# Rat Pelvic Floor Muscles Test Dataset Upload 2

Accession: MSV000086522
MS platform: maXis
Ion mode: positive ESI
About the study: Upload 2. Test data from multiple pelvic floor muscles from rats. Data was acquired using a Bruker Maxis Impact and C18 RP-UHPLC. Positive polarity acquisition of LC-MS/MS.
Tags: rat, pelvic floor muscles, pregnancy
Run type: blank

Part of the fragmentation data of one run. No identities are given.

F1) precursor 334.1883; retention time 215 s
149.0596:100%,
105.0341:31%,
150.0635:14%,
123.0817:8%,
169.0872:4%,
139.0770:4%,
97.0654:4%

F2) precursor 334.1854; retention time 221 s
149.0594:100%,
105.0345:33%,
150.0637:14%,
195.0853:6%,
123.0437:4%

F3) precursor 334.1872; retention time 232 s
149.0591:100%,
105.0325:32%,
150.0617:15%,
123.0805:7%,
109.0645:5%

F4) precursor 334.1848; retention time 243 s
149.0591:100%,
105.0347:33%,
150.0618:16%,
331.2171:7%,
97.0639:6%,
195.0878:6%,
175.0280:5%,
235.1306:5%,
123.0823:5%,
276.1255:4%

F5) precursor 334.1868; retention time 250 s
149.0588:100%,
105.0333:18%,
150.0620:12%,
123.0795:8%,
97.0642:4%,
279.1199:3%,
279.1579:3%

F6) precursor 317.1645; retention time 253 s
149.0589:100%,
105.0336:38%,
150.0626:17%,
123.0791:8%,
247.0842:5%

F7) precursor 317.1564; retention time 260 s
149.0589:100%,
105.0335:39%,
150.0624:13%,
123.0807:6%,
101.0593:5%,
153.0102:4%,
259.1285:4%

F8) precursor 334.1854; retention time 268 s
149.0603:100%,
105.0346:22%,
150.0631:19%,
123.0809:7%,
97.0657:5%,
132.1017:4%,
109.0655:4%,
209.0804:4%,
137.0984:3%

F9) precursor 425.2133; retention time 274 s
195.0877:100%,
138.0653:13%,
265.1057:10%,
123.0400:8%,
295.1509:7%,
209.0800:7%,
196.0915:6%,
237.1097:6%,
151.0751:6%

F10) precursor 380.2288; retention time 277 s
195.0869:100%,
196.0890:12%,
138.0668:11%,
193.0808:6%,
121.0636:6%,
207.0901:6%,
194.0768:6%,
137.0574:5%

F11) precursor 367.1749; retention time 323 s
195.0864:100%,
183.0619:14%,
196.0925:13%,
181.0810:6%,
138.0647:6%,
223.0958:6%,
239.0866:5%,
209.0786:5%

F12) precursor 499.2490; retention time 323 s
195.0874:100%,
196.0918:16%,
181.0829:14%,
123.0424:10%,
237.1117:9%,
193.0842:8%,
197.0734:8%,
177.0898:8%,
137.0571:7%,
179.0664:6%

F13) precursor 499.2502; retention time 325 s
195.0878:100%,
123.0408:20%,
123.0803:14%,
196.0908:12%,
295.1520:9%,
181.0830:8%,
137.0585:8%,
223.0924:6%,
138.0669:6%,
237.1112:6%

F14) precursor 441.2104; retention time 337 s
195.0860:100%,
123.0413:26%,
196.0914:18%,
193.0859:16%,
137.0595:15%,
237.1113:15%,
181.0831:14%,
123.0790:12%,
138.0680:11%,
251.1265:10%

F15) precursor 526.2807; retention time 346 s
195.0865:100%,
179.0655:14%,
137.0557:13%,
123.0420:12%,
121.0610:12%,
196.0873:12%,
97.0652:10%,
209.0784:10%,
223.0907:9%,
337.1581:8%

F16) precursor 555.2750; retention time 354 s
195.0872:100%,
181.0831:12%,
196.0919:10%,
209.0789:6%,
255.1187:5%,
123.0407:5%,
237.1116:5%,
113.0600:5%,
179.1014:5%,
253.1383:4%

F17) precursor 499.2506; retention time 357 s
195.0879:100%,
123.0417:14%,
181.0820:14%,
137.0578:11%,
309.1659:8%,
123.0791:7%,
138.0650:7%,
311.1470:6%,
177.0866:6%,
223.0945:6%

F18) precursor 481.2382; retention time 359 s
195.0876:100%,
251.1271:12%,
196.0914:11%,
121.0623:11%,
123.0419:10%,
237.1128:9%,
123.0817:9%,
223.0926:7%,
163.0735:7%,
124.0406:7%

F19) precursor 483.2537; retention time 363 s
195.0883:100%,
123.0427:20%,
181.0824:19%,
137.0562:18%,
97.0654:11%,
121.0633:11%,
237.1100:10%,
207.1000:9%,
223.0924:8%,
253.1445:8%

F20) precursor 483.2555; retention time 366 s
195.0880:100%,
123.0415:18%,
209.0804:17%,
237.1059:13%,
196.0908:11%,
251.1266:10%,
137.0591:10%,
179.0655:8%,
235.0953:8%,
207.1002:8%

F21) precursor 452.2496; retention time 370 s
195.0857:100%,
123.0778:11%,
115.0768:10%,
193.0827:10%,
267.1193:9%,
161.0927:9%,
179.0997:8%,
123.0431:8%,
191.0695:8%,
209.0762:7%

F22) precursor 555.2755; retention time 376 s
195.0873:100%,
123.0399:14%,
237.1101:13%,
196.0924:12%,
137.0551:7%,
181.0830:6%,
295.1524:6%,
209.0780:6%,
139.0743:5%,
121.0621:5%

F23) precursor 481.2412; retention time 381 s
195.0869:100%,
123.0391:13%,
295.1533:11%,
196.0901:11%,
123.0786:11%,
223.0920:11%,
115.0735:9%,
237.1092:9%,
323.1470:8%,
209.0752:8%

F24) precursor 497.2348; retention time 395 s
195.0878:100%,
123.0432:17%,
196.0906:11%,
123.0805:11%,
193.0824:10%,
237.1109:9%,
138.0649:8%,
211.0932:8%,
153.0528:7%,
137.0581:7%

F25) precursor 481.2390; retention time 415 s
195.0865:100%,
196.0894:15%,
123.0422:11%,
121.0613:11%,
123.0802:10%,
237.1095:9%,
233.1135:8%,
111.0790:8%,
193.0845:8%,
181.0841:8%

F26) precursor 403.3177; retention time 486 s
403.3185:100%,
123.0421:20%,
255.1193:11%,
123.0822:9%,
113.0580:8%,
93.0706:8%,
121.0613:8%,
99.0443:7%,
197.0760:7%,
181.0841:6%

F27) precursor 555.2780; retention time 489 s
195.0875:100%,
123.0400:15%,
181.0829:13%,
237.1120:12%,
196.0892:10%,
137.0567:10%,
293.1392:9%,
311.1450:9%,
97.0638:8%,
251.1236:8%

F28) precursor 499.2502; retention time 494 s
195.0877:100%,
123.0416:39%,
181.0818:26%,
237.1104:26%,
255.1191:19%,
137.0570:15%,
138.0651:11%,
124.0473:11%,
267.1217:10%,
283.1129:10%

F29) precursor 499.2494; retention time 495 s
195.0868:100%,
123.0424:37%,
196.0910:18%,
137.0571:18%,
255.1197:15%,
223.0904:14%,
181.0809:13%,
209.0771:12%,
183.0618:12%,
121.1022:11%

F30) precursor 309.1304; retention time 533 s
309.1297:100%,
307.1854:62%,
123.0793:58%,
221.1144:54%,
111.0801:48%,
181.0824:44%,
137.0560:43%,
191.0670:43%,
95.0853:40%,
179.0673:39%

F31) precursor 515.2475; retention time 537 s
195.0893:100%,
123.0415:73%,
137.0579:41%,
255.1216:35%,
197.0774:31%,
183.0624:30%,
181.0835:28%,
237.1113:24%,
513.3826:23%,
251.1233:20%

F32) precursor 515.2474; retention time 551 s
195.0891:100%,
123.0417:60%,
181.0814:32%,
137.0577:31%,
255.1192:28%,
197.0785:23%,
193.0826:21%,
209.0753:21%,
196.0903:21%,
121.0620:20%

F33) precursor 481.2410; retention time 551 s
195.0878:100%,
123.0407:59%,
181.0828:37%,
237.1102:30%,
235.1292:23%,
137.0573:23%,
223.0942:20%,
293.1337:18%,
279.1186:17%,
193.0832:17%

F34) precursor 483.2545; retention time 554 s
195.0869:100%,
123.0412:30%,
223.0935:27%,
181.0835:22%,
209.0773:20%,
239.0878:16%,
193.0816:15%,
237.1079:15%,
235.1268:14%,
295.1490:13%

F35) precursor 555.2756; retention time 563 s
195.0877:100%,
123.0411:31%,
181.0835:30%,
137.0576:19%,
209.0774:17%,
237.1093:16%,
196.0892:16%,
223.0932:15%,
267.1179:11%,
197.0772:10%

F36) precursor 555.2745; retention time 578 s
195.0875:100%,
181.0820:27%,
123.0421:23%,
237.1085:23%,
137.0577:17%,
193.0820:14%,
309.1316:13%,
251.1266:13%,
209.0767:12%,
267.1217:11%

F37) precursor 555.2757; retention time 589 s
195.0883:100%,
123.0415:39%,
181.0831:23%,
137.0560:23%,
237.1084:19%,
179.0670:16%,
197.0782:15%,
251.1266:14%,
295.1161:14%,
235.1307:13%

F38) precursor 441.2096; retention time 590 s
123.0414:100%,
181.0833:63%,
137.0577:54%,
195.0902:53%,
237.1081:53%,
251.1228:39%,
121.0630:36%,
177.0884:35%,
255.1186:35%,
209.0775:33%

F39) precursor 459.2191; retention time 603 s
123.0416:100%,
255.1200:74%,
137.0572:55%,
269.1339:44%,
195.0949:36%,
121.0617:36%,
181.0818:35%,
197.0776:35%,
183.0601:35%,
329.1563:25%

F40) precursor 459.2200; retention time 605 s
123.0424:100%,
255.1201:67%,
137.0569:58%,
181.0822:48%,
183.0623:47%,
195.0974:37%,
269.1346:37%,
197.0797:31%,
121.0620:28%,
329.1560:26%

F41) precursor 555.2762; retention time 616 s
195.0881:100%,
123.0410:37%,
181.0826:27%,
137.0571:18%,
237.1099:11%,
295.1511:11%,
197.0780:11%,
267.1192:10%,
223.0924:10%,
253.1042:10%

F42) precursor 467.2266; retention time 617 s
195.0877:100%,
123.0410:49%,
267.1203:30%,
237.1086:28%,
223.0932:26%,
137.0565:23%,
209.0772:21%,
221.1145:21%,
181.0821:19%,
193.0838:18%

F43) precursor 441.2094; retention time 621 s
195.0898:100%,
123.0418:94%,
237.1079:57%,
181.0822:54%,
251.1238:51%,
183.0620:46%,
255.1186:46%,
197.0765:44%,
137.0579:43%,
311.1467:42%

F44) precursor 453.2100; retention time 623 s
195.0868:100%,
123.0417:35%,
209.0766:32%,
267.1213:27%,
181.0831:21%,
223.0914:18%,
281.1357:15%,
207.0989:14%,
283.1146:14%,
251.1226:13%

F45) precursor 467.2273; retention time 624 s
195.0867:100%,
123.0423:41%,
209.0766:29%,
237.1088:28%,
137.0574:27%,
223.0932:26%,
193.0842:26%,
179.0674:26%,
267.1211:23%,
196.0857:20%

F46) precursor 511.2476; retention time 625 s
195.0883:100%,
123.0415:35%,
209.0779:20%,
181.0844:18%,
137.0566:16%,
237.1091:13%,
197.0798:13%,
223.0939:12%,
509.2735:10%,
251.1253:10%

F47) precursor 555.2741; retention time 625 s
195.0875:100%,
123.0416:47%,
181.0832:35%,
137.0574:24%,
237.1096:19%,
193.0843:14%,
253.1046:14%,
196.0909:13%,
235.1280:13%,
197.0754:13%

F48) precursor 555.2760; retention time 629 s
195.0874:100%,
123.0413:32%,
181.0834:21%,
137.0564:21%,
237.1089:19%,
311.1462:18%,
197.0776:17%,
295.1501:15%,
313.1634:15%,
223.0945:13%

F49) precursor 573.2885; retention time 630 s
571.5054:100%,
195.0898:42%,
123.0405:34%,
181.0829:26%,
255.1195:25%,
329.1576:19%,
137.0575:19%,
237.1090:15%,
197.0771:14%,
209.0779:13%

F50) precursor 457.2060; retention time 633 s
123.0416:100%,
195.0889:46%,
137.0571:40%,
181.0825:39%,
255.1204:36%,
197.0770:33%,
209.0774:32%,
138.0643:22%,
269.1350:22%,
237.1074:20%

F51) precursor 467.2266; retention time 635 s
195.0879:100%,
123.0414:48%,
181.0828:38%,
193.0829:31%,
237.1079:30%,
223.0918:26%,
209.0793:25%,
465.2462:25%,
465.2796:24%,
179.1054:23%

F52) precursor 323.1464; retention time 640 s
323.1472:100%,
193.0844:30%,
209.0784:23%,
251.1249:19%,
321.1661:19%,
191.0661:17%,
179.0698:14%,
235.1280:12%,
183.0642:11%,
121.0619:10%

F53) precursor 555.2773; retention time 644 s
195.0888:100%,
123.0407:76%,
181.0838:61%,
137.0571:38%,
237.1085:35%,
209.0787:32%,
197.0777:31%,
311.1465:31%,
193.0832:27%,
251.1264:24%

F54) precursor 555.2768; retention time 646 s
195.0891:100%,
123.0416:68%,
181.0830:53%,
209.0774:41%,
237.1103:40%,
137.0566:40%,
197.0772:35%,
295.1468:31%,
255.1195:30%,
251.1258:28%

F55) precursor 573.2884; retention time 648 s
123.0417:100%,
181.0827:73%,
137.0574:59%,
329.1578:50%,
195.0950:50%,
571.5049:46%,
197.0768:45%,
237.1086:42%,
209.0785:36%,
253.1033:31%

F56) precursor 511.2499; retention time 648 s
195.0880:100%,
123.0410:58%,
209.0788:46%,
181.0831:38%,
137.0561:34%,
121.0624:27%,
267.1191:26%,
237.1091:24%,
197.0783:23%,
251.1257:23%

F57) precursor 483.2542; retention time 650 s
123.0412:100%,
181.0827:88%,
195.0903:73%,
209.0766:58%,
137.0574:57%,
223.0934:55%,
237.1077:53%,
251.1244:47%,
121.0619:41%,
483.2548:39%

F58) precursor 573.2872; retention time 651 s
181.0828:100%,
123.0411:96%,
255.1206:79%,
197.0757:79%,
137.0562:76%,
195.0946:71%,
209.0770:51%,
193.0838:43%,
571.5046:41%,
329.1555:41%

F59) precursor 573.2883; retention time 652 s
123.0419:100%,
181.0831:74%,
195.0951:73%,
197.0790:54%,
571.5074:54%,
255.1203:52%,
329.1582:52%,
237.1100:47%,
137.0564:46%,
253.1030:33%

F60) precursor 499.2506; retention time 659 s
123.0416:100%,
195.0915:73%,
181.0817:67%,
255.1194:59%,
237.1091:58%,
223.0932:45%,
137.0567:38%,
193.0823:37%,
235.1299:36%,
209.0788:36%

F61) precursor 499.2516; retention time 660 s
123.0414:100%,
255.1205:69%,
181.0833:67%,
137.0571:64%,
195.0948:59%,
237.1090:55%,
223.0934:53%,
197.0779:37%,
179.0669:33%,
183.0606:33%

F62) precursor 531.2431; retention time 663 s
123.0410:100%,
137.0572:71%,
197.0781:70%,
255.1185:58%,
195.0925:43%,
181.0841:42%,
209.0784:38%,
211.0945:33%,
267.1191:32%,
529.4623:31%

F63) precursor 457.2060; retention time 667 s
123.0416:100%,
137.0571:83%,
255.1199:77%,
183.0625:48%,
197.0784:45%,
209.0764:43%,
181.0830:40%,
193.0822:39%,
269.1325:38%,
121.0618:38%

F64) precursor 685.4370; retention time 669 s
685.4371:100%,
123.0409:2%,
255.1192:2%,
181.0821:2%,
237.1082:2%,
683.5953:2%,
137.0585:1%,
329.1566:1%,
197.0771:1%,
195.0959:1%

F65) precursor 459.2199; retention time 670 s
123.0414:100%,
255.1212:66%,
183.0628:54%,
137.0573:49%,
269.1363:46%,
197.0782:42%,
181.0836:32%,
329.1565:27%,
209.0776:26%,
253.1036:25%

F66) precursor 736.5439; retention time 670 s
74.0979:100%,
123.0411:11%,
181.0819:10%,
197.0785:8%,
195.0925:8%,
255.1207:6%,
329.1572:6%,
137.0557:5%,
211.0928:5%,
209.0781:4%

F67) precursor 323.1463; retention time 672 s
323.1469:100%,
193.0849:32%,
251.1250:29%,
191.0696:19%,
209.0772:18%,
321.2018:12%,
321.1693:12%,
235.1290:12%,
263.1613:11%,
179.0696:11%

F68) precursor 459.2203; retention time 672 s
123.0421:100%,
255.1193:75%,
137.0573:60%,
183.0626:55%,
181.0830:43%,
269.1335:39%,
329.1577:32%,
197.0806:32%,
165.0540:27%,
193.0824:27%

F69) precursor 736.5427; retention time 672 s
74.0978:100%,
123.0414:35%,
137.0571:26%,
197.0768:21%,
181.0835:19%,
255.1204:15%,
211.0918:13%,
209.0789:12%,
75.1001:12%,
223.0936:11%

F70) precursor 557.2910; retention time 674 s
123.0419:100%,
181.0823:74%,
195.0942:65%,
209.0773:60%,
137.0574:57%,
197.0774:51%,
237.1081:42%,
329.1577:40%,
557.2953:39%,
223.0933:39%

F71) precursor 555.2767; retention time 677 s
123.0410:100%,
195.0939:60%,
251.1245:42%,
181.0838:41%,
137.0572:39%,
255.1201:39%,
295.1511:38%,
237.1092:36%,
223.0928:34%,
311.1445:34%

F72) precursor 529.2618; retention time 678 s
123.0419:100%,
137.0577:66%,
209.0772:64%,
197.0788:47%,
181.0840:47%,
195.0963:46%,
255.1203:39%,
237.1095:39%,
267.1213:39%,
121.0635:33%

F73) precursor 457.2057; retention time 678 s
123.0415:100%,
255.1210:67%,
183.0621:64%,
137.0561:64%,
197.0785:52%,
181.0832:47%,
209.0780:47%,
267.1207:43%,
121.0624:36%,
269.1357:32%

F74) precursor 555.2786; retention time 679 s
123.0404:100%,
181.0822:75%,
195.0959:74%,
209.0775:52%,
237.1082:46%,
255.1207:40%,
137.0569:38%,
197.0782:37%,
235.1298:36%,
311.1461:33%

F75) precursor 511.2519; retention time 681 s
123.0415:100%,
209.0776:50%,
181.0844:49%,
137.0572:46%,
237.1100:45%,
195.0933:37%,
267.1185:35%,
193.0833:30%,
253.1025:30%,
251.1268:27%

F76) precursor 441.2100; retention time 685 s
123.0420:100%,
181.0834:73%,
237.1078:70%,
137.0566:51%,
255.1197:44%,
193.0826:38%,
183.0619:34%,
179.0678:34%,
209.0778:34%,
223.0946:34%

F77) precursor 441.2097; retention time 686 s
123.0411:100%,
181.0841:54%,
137.0578:46%,
237.1122:38%,
255.1200:37%,
209.0765:32%,
183.0618:28%,
237.1443:27%,
121.0617:25%,
197.0784:25%

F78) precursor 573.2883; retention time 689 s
123.0411:100%,
181.0836:65%,
137.0572:57%,
255.1196:50%,
195.0977:47%,
197.0775:46%,
237.1071:37%,
313.1593:33%,
209.0780:33%,
253.1039:32%

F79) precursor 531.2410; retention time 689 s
123.0411:100%,
255.1198:62%,
137.0571:55%,
195.0971:51%,
197.0784:40%,
181.0827:40%,
211.0936:37%,
267.1191:30%,
193.0818:29%,
209.0777:27%

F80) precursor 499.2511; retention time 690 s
123.0416:100%,
181.0834:61%,
255.1213:51%,
137.0576:41%,
237.1088:39%,
209.0769:38%,
195.0954:36%,
223.0921:35%,
121.0620:34%,
193.0826:32%

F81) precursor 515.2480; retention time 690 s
123.0416:100%,
137.0575:51%,
181.0842:50%,
195.0983:44%,
209.0783:44%,
197.0788:41%,
193.0824:33%,
255.1198:31%,
251.1239:29%,
121.0623:28%

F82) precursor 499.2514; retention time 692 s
123.0412:100%,
181.0818:79%,
255.1191:69%,
195.0982:52%,
223.0944:48%,
237.1099:48%,
137.0579:44%,
295.1507:44%,
179.0690:38%,
267.1175:30%

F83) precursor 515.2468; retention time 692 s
123.0404:100%,
181.0824:80%,
209.0791:70%,
137.0565:68%,
255.1187:66%,
251.1250:45%,
195.0982:44%,
197.0773:42%,
237.1061:41%,
267.1207:32%

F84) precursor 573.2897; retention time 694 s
123.0415:100%,
181.0837:65%,
237.1104:60%,
255.1196:55%,
197.0773:54%,
137.0568:49%,
195.0968:44%,
329.1559:41%,
193.0834:37%,
211.0924:36%

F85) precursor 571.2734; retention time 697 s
123.0411:100%,
137.0567:68%,
181.0829:63%,
209.0771:51%,
195.0965:48%,
237.1077:42%,
197.0780:41%,
255.1201:36%,
311.1457:31%,
313.1623:30%

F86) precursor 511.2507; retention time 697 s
123.0412:100%,
137.0569:38%,
267.1191:38%,
181.0829:37%,
209.0783:33%,
197.0778:31%,
195.0945:31%,
121.0626:29%,
223.0940:27%,
255.1181:27%

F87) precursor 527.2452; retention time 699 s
123.0416:100%,
209.0778:79%,
267.1192:56%,
137.0573:51%,
181.0829:50%,
237.1088:49%,
195.0969:47%,
223.0936:35%,
253.1028:32%,
197.0777:32%

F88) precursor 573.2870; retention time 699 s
123.0414:100%,
137.0567:73%,
181.0825:59%,
255.1212:58%,
197.0783:57%,
237.1102:44%,
195.0963:43%,
295.1479:34%,
211.0918:33%,
313.1656:33%

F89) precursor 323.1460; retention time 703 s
323.1467:100%,
209.0757:21%,
321.1684:19%,
191.0657:18%,
265.1034:16%,
263.1603:16%,
121.0629:16%,
193.0858:14%,
321.1291:14%,
251.1247:13%

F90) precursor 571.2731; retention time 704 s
123.0410:100%,
137.0579:58%,
197.0766:54%,
195.0966:48%,
209.0790:46%,
237.1075:44%,
181.0836:43%,
255.1182:37%,
193.0833:35%,
267.1189:34%

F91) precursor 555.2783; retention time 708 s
123.0414:100%,
181.0832:74%,
209.0780:47%,
137.0571:47%,
195.0931:39%,
237.1079:37%,
197.0778:34%,
255.1203:32%,
313.1613:31%,
295.1522:30%

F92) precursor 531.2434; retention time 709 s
123.0418:100%,
137.0560:77%,
255.1212:63%,
197.0776:52%,
195.0977:40%,
209.0783:40%,
211.0941:40%,
529.2670:39%,
181.0830:35%,
283.1151:34%

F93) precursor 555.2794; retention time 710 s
123.0417:100%,
181.0829:64%,
237.1083:52%,
137.0570:46%,
195.0971:44%,
209.0779:35%,
179.0670:29%,
295.1506:29%,
197.0789:25%,
193.0826:25%

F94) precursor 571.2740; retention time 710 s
123.0424:100%,
181.0831:89%,
137.0574:57%,
197.0769:54%,
255.1205:46%,
237.1098:44%,
209.0775:44%,
195.0967:39%,
253.1042:34%,
179.0671:34%

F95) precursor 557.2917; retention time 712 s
123.0407:100%,
181.0831:82%,
195.0972:74%,
137.0567:71%,
237.1083:61%,
197.0773:58%,
223.0922:44%,
209.0780:44%,
295.1501:42%,
557.2986:37%

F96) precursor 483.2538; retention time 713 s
123.0412:100%,
181.0831:67%,
237.1092:61%,
209.0789:60%,
223.0930:59%,
137.0573:58%,
193.0831:48%,
195.0975:42%,
295.1500:40%,
235.1283:39%

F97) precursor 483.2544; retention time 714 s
123.0404:100%,
181.0840:79%,
209.0767:50%,
237.1086:48%,
195.0991:46%,
223.0919:44%,
193.0830:31%,
121.0614:30%,
255.1175:29%,
251.1238:27%

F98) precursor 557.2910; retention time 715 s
123.0412:100%,
195.0975:60%,
137.0559:56%,
255.1207:56%,
237.1082:49%,
197.0781:41%,
181.0824:40%,
209.0771:33%,
295.1520:33%,
313.1613:30%

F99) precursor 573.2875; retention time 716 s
123.0414:100%,
181.0835:87%,
137.0570:75%,
195.0979:73%,
255.1202:64%,
329.1559:53%,
197.0771:52%,
237.1090:51%,
295.1497:41%,
251.1271:39%

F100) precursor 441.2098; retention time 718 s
123.0421:100%,
181.0832:70%,
237.1092:62%,
209.0779:54%,
121.0617:48%,
165.0525:45%,
255.1212:44%,
251.1249:40%,
137.0571:39%,
195.0967:36%

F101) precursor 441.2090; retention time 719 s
123.0417:100%,
181.0834:74%,
237.1104:51%,
137.0564:45%,
223.0928:44%,
251.1251:41%,
193.0824:40%,
255.1185:37%,
237.1484:34%,
197.0780:33%

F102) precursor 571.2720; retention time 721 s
123.0415:100%,
181.0833:71%,
137.0570:54%,
209.0778:53%,
195.0957:49%,
255.1210:42%,
197.0775:38%,
193.0820:33%,
329.1561:33%,
237.1084:31%

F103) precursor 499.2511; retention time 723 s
123.0404:100%,
181.0830:66%,
237.1072:49%,
195.0950:47%,
255.1201:33%,
309.1664:32%,
197.0779:31%,
239.1255:26%,
179.0662:25%,
179.1032:24%

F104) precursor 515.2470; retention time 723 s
123.0418:100%,
181.0820:73%,
195.0978:49%,
197.0783:46%,
255.1211:42%,
209.0786:41%,
137.0571:40%,
237.1102:36%,
179.0670:34%,
267.1198:34%

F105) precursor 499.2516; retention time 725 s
123.0410:100%,
181.0835:72%,
137.0565:64%,
195.0971:54%,
255.1208:51%,
237.1094:43%,
253.1039:41%,
197.0773:38%,
209.0769:37%,
223.0945:35%
